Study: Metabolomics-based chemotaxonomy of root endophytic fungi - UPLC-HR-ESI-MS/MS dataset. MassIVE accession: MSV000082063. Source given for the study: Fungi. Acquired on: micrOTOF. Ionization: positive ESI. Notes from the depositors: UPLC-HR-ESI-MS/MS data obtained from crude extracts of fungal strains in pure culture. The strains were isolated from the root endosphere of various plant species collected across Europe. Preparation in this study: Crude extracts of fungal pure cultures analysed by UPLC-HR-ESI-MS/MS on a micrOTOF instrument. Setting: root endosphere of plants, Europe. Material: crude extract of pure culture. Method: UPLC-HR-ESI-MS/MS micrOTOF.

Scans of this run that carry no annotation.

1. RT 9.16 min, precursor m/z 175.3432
• 107.078   1000
• 117.073   551
• 115.054   483
• 119.081   483
• 131.081   483
• 143.041   303
• 125.016   292
• 135.089   236
• 102.032   225

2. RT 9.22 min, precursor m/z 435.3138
• 411.678   1000
• 411.653   839
• 411.756   709
• 123.085   411
• 109.065   403
• 123.078   403
• 125.137   331
• 241.037   323
• 102.116   314
• 176.156   298
• 109.071   282
• 175.155   282
• 181.028   282
• 109.058   266

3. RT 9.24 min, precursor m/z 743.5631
• 382.176   1000
• 411.678   566
• 411.653   547
• 649.837   434
• 383.183   358
• 177.999   307
• 411.756   302
• 649.967   264
• 354.190   189
• 149.082   184
• 227.163   175
• 411.730   170
• 361.240   160
• 157.080   156

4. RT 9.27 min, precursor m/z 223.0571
• 207.022   1000
• 209.009   872
• 191.999   859
• 190.997   846
• 97.968   603
• 97.962   577
• 162.968   513
• 116.044   410
• 189.018   410
• 179.077   346
• 149.020   321
• 97.974   295

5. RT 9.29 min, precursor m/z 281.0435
• 189.045   1000
• 149.020   641
• 248.980   467
• 149.998   424
• 109.071   413
• 177.051   413
• 155.081   370
• 206.100   370
• 176.038   359
• 161.061   326
• 266.981   315
• 186.061   304
• 95.085   293
• 249.983   293

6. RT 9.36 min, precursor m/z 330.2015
• 117.066   1000
• 117.059   797
• 117.073   710
• 107.084   630
• 97.987   623
• 107.078   551
• 97.993   486
• 176.097   435
• 107.091   406
• 95.079   370
• 97.980   370
• 107.071   333
• 176.106   326
• 145.100   319

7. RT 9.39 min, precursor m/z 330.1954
• 197.146   1000
• 197.137   674
• 197.155   618
• 133.059   461
• 150.045   438
• 150.037   393
• 156.992   371
• 133.052   360
• 156.984   326
• 156.055   303
• 133.066   292
• 151.144   281
• 161.053   281
• 109.098   270

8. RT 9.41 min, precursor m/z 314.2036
• 102.122   1000
• 102.129   932
• 189.045   697
• 102.116   646
• 189.036   526
• 189.053   482
• 102.135   450
• 102.109   303
• 107.045   175
• 171.036   171
• 189.027   167
• 171.044   155
• 189.062   155
• 107.051   143

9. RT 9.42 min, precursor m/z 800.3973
• 262.126   1000
• 244.124   877
• 134.094   866
• 411.653   725
• 260.115   672
• 411.678   562
• 362.183   556
• 278.126   380
• 411.756   374
• 245.127   363
• 234.146   339
• 649.837   327
• 115.088   304
• 417.290   246

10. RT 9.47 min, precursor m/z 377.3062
• 109.098   1000
• 175.130   927
• 186.070   600
• 107.078   582
• 282.123   509
• 197.199   491
• 159.108   473
• 214.062   473
• 301.056   436
• 312.210   436
• 360.287   436
• 157.096   418
• 149.128   400
• 184.057   364

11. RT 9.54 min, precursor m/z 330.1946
• 159.124   1000
• 211.127   833
• 159.116   812
• 198.074   792
• 132.035   750
• 145.061   688
• 115.955   667
• 136.072   646
• 141.058   625
• 170.065   625
• 211.117   625
• 132.043   604
• 141.066   604
• 145.069   604

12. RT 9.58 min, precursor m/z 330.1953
• 187.137   1000
• 240.259   729
• 193.056   644
• 135.074   627
• 136.050   593
• 135.133   559
• 131.045   525
• 177.085   508
• 171.102   491
• 156.087   458
• 136.072   424
• 271.201   424
• 106.068   390
• 109.032   356

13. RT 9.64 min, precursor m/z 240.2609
• 102.129   1000
• 102.135   826
• 102.122   772
• 102.141   424
• 95.054   337
• 95.048   326
• 160.988   326
• 229.043   326
• 139.029   315
• 102.116   304
• 143.087   293
• 160.996   293
• 229.033   293
• 117.954   283

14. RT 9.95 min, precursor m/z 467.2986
• 102.122   1000
• 102.128   894
• 102.116   645
• 102.135   475
• 411.678   461
• 411.652   387
• 411.756   387
• 467.304   332
• 102.109   230
• 207.113   198
• 142.071   166
• 105.063   143
• 135.111   138
• 207.104   138

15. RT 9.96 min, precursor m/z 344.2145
• 202.081   1000
• 120.081   646
• 244.124   621
• 190.085   429
• 95.079   404
• 131.081   318
• 95.085   313
• 171.077   298
• 145.100   283
• 142.063   278
• 129.068   273
• 184.057   273
• 216.092   273
• 182.098   263

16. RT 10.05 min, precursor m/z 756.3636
• 134.094   1000
• 262.137   827
• 244.124   736
• 206.109   520
• 411.652   504
• 216.092   398
• 234.136   374
• 234.107   350
• 411.678   331
• 411.756   315
• 649.837   268
• 649.967   236
• 245.127   232
• 628.324   209

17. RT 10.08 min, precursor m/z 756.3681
• 244.124   1000
• 411.652   861
• 244.133   831
• 411.678   769
• 649.837   677
• 411.756   615
• 244.114   584
• 649.870   523
• 216.102   500
• 206.109   469
• 216.092   423
• 184.074   415
• 176.156   408
• 184.066   408

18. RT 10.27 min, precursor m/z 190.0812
• 120.060   1000
• 107.032   969
• 95.085   906
• 153.047   906
• 97.065   844
• 115.054   812
• 153.055   750
• 115.048   719
• 107.038   688
• 120.053   688
• 120.067   688
• 95.079   656
• 97.059   625
• 107.025   625

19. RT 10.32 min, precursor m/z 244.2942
• 134.094   1000
• 118.071   530
• 110.095   455
• 172.109   424
• 117.059   379
• 119.067   379
• 153.047   379
• 119.053   333
• 141.073   333
• 181.079   333
• 125.991   288
• 171.036   258
• 144.069   242

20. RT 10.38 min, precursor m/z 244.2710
• 159.116   1000
• 98.995   842
• 105.031   816
• 107.084   790
• 171.019   763
• 142.078   684
• 124.074   658
• 201.107   658
• 98.989   579
• 99.002   579
• 160.127   526
• 187.154   474
• 169.974   421
• 129.068   395

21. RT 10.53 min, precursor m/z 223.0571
• 98.957   1000
• 190.988   854
• 98.951   708
• 115.955   708
• 209.019   708
• 132.964   625
• 98.964   562
• 211.007   542
• 213.004   458
• 111.044   354
• 126.962   333
• 185.006   333
• 208.881   292

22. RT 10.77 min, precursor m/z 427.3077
• 185.118   1000
• 107.084   923
• 411.678   867
• 411.652   811
• 121.099   720
• 197.128   692
• 187.102   644
• 159.108   594
• 119.081   587
• 363.247   587
• 145.084   573
• 267.158   531
• 224.148   524
• 210.122   518

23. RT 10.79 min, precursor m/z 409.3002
• 173.093   1000
• 191.102   841
• 213.115   412
• 250.124   396
• 363.271   390
• 252.137   374
• 123.113   291
• 175.130   253
• 125.123   209
• 131.081   203
• 227.105   203
• 174.097   192
• 103.068   181
• 123.134   181

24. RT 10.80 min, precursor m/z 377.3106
• 157.096   1000
• 252.177   780
• 214.006   659
• 159.108   561
• 159.092   517
• 284.978   461
• 149.128   406
• 107.084   374
• 163.139   363
• 143.087   352
• 160.079   352
• 207.058   341
• 105.063   330
• 171.110   330

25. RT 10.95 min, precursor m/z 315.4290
• 102.128   1000
• 102.122   812
• 102.135   745
• 102.141   502
• 189.045   479
• 189.036   386
• 189.053   356
• 102.116   296
• 97.109   251
• 97.102   236
• 133.096   221
• 169.097   206
• 95.079   183
• 169.089   180

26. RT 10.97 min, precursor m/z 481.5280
• 355.218   1000
• 411.652   478
• 411.756   414
• 411.678   398
• 119.095   243
• 192.104   243
• 136.124   151
• 245.147   151
• 95.092   139
• 109.078   131
• 200.144   131
• 189.114   127
• 356.212   124
• 257.082   120

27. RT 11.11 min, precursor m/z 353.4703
• 95.079   1000
• 95.085   929
• 109.098   766
• 133.096   695
• 109.091   681
• 95.073   624
• 97.096   617
• 97.102   610
• 95.092   596
• 109.105   582
• 133.088   511
• 133.103   511
• 97.090   475
• 110.102   418

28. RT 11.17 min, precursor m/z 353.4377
• 223.047   1000
• 323.247   958
• 223.037   854
• 97.090   833
• 121.099   833
• 222.033   833
• 323.258   833
• 151.066   792
• 254.016   750
• 121.092   729
• 161.117   729
• 209.202   729
• 151.058   708
• 207.168   708

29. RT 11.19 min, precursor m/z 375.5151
• 211.145   1000
• 237.158   965
• 157.096   874
• 249.160   650
• 235.138   581
• 197.128   518
• 252.177   510
• 225.157   503
• 209.129   490
• 133.110   455
• 196.113   455
• 238.167   448
• 250.164   448
• 195.109   420

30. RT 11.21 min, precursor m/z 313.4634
• 102.128   1000
• 102.122   993
• 102.135   647
• 102.116   532
• 97.096   425
• 97.102   425
• 102.141   295
• 175.088   245
• 235.021   245
• 121.057   237
• 209.019   223
• 121.064   216
• 227.000   216
• 175.079   209
